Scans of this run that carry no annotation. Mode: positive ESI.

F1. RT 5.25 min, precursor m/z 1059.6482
[
MZ = 1059.641 h = 100
MZ = 133.083 h = 14
MZ = 177.110 h = 11
MZ = 1057.904 h = 6
MZ = 265.165 h = 4
MZ = 1057.400 h = 4
MZ = 89.054 h = 4
MZ = 412.368 h = 4
MZ = 411.366 h = 4
MZ = 212.128 h = 3
]

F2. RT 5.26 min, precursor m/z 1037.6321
[
MZ = 1037.628 h = 100
MZ = 177.109 h = 10
MZ = 133.082 h = 9
MZ = 1035.883 h = 8
MZ = 411.363 h = 7
MZ = 89.054 h = 6
MZ = 221.136 h = 5
MZ = 591.426 h = 5
MZ = 265.160 h = 4
MZ = 1035.614 h = 3
]

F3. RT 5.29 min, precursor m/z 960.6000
[
MZ = 133.083 h = 100
MZ = 89.055 h = 98
MZ = 177.109 h = 97
MZ = 959.094 h = 49
MZ = 221.139 h = 41
MZ = 958.841 h = 38
MZ = 265.165 h = 35
MZ = 232.129 h = 32
MZ = 117.088 h = 31
MZ = 243.148 h = 29
]

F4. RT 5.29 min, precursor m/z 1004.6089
[
MZ = 1004.609 h = 100
MZ = 133.081 h = 9
MZ = 601.310 h = 9
MZ = 177.110 h = 6
MZ = 124.077 h = 5
MZ = 988.107 h = 5
MZ = 199.122 h = 5
MZ = 960.565 h = 5
MZ = 188.101 h = 4
MZ = 221.137 h = 4
]

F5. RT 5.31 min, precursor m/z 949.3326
[
MZ = 949.325 h = 100
MZ = 133.083 h = 16
MZ = 177.111 h = 8
MZ = 89.054 h = 8
MZ = 221.137 h = 7
MZ = 87.039 h = 5
MZ = 254.141 h = 3
MZ = 265.166 h = 3
MZ = 124.077 h = 3
MZ = 232.132 h = 3
]

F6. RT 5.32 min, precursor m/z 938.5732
[
MZ = 938.569 h = 100
MZ = 936.832 h = 11
MZ = 133.083 h = 10
MZ = 177.109 h = 9
MZ = 89.054 h = 7
MZ = 221.138 h = 6
MZ = 188.103 h = 4
MZ = 254.142 h = 3
MZ = 377.218 h = 3
MZ = 199.125 h = 3
]

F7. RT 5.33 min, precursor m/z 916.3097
[
MZ = 916.306 h = 100
MZ = 133.083 h = 15
MZ = 177.109 h = 11
MZ = 89.054 h = 9
MZ = 166.088 h = 4
MZ = 221.137 h = 4
MZ = 117.086 h = 3
MZ = 265.166 h = 3
MZ = 914.074 h = 3
MZ = 199.122 h = 3
]

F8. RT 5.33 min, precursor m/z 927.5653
[
MZ = 927.560 h = 100
MZ = 89.055 h = 11
MZ = 177.112 h = 10
MZ = 133.081 h = 10
MZ = 925.820 h = 8
MZ = 166.087 h = 6
MZ = 221.136 h = 6
MZ = 254.144 h = 4
MZ = 144.073 h = 3
MZ = 188.102 h = 3
]

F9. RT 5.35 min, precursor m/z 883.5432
[
MZ = 883.536 h = 100
MZ = 133.083 h = 14
MZ = 177.110 h = 10
MZ = 881.797 h = 10
MZ = 89.055 h = 9
MZ = 221.137 h = 7
MZ = 117.086 h = 4
MZ = 232.130 h = 4
MZ = 265.165 h = 3
MZ = 124.078 h = 3
]

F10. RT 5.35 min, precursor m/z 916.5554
[
MZ = 916.556 h = 100
MZ = 177.112 h = 12
MZ = 133.082 h = 11
MZ = 872.281 h = 11
MZ = 914.810 h = 9
MZ = 89.053 h = 6
MZ = 883.786 h = 5
MZ = 254.142 h = 5
MZ = 883.292 h = 4
MZ = 894.800 h = 4
]

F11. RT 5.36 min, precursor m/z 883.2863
[
MZ = 883.286 h = 100
MZ = 177.110 h = 8
MZ = 133.084 h = 7
MZ = 166.088 h = 5
MZ = 879.361 h = 4
MZ = 221.138 h = 4
MZ = 89.053 h = 4
MZ = 880.808 h = 3
MZ = 880.365 h = 3
MZ = 872.280 h = 3
]

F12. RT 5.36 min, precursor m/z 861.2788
[
MZ = 861.272 h = 100
MZ = 177.110 h = 12
MZ = 133.082 h = 12
MZ = 89.055 h = 6
MZ = 144.074 h = 5
MZ = 166.087 h = 4
MZ = 221.137 h = 4
MZ = 243.148 h = 3
MZ = 155.097 h = 3
MZ = 124.078 h = 3
]

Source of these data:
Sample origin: Homo sapiens
Instrument: maXis
Run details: material: skin; clinical group: healthy
Project: DrugMetabolism
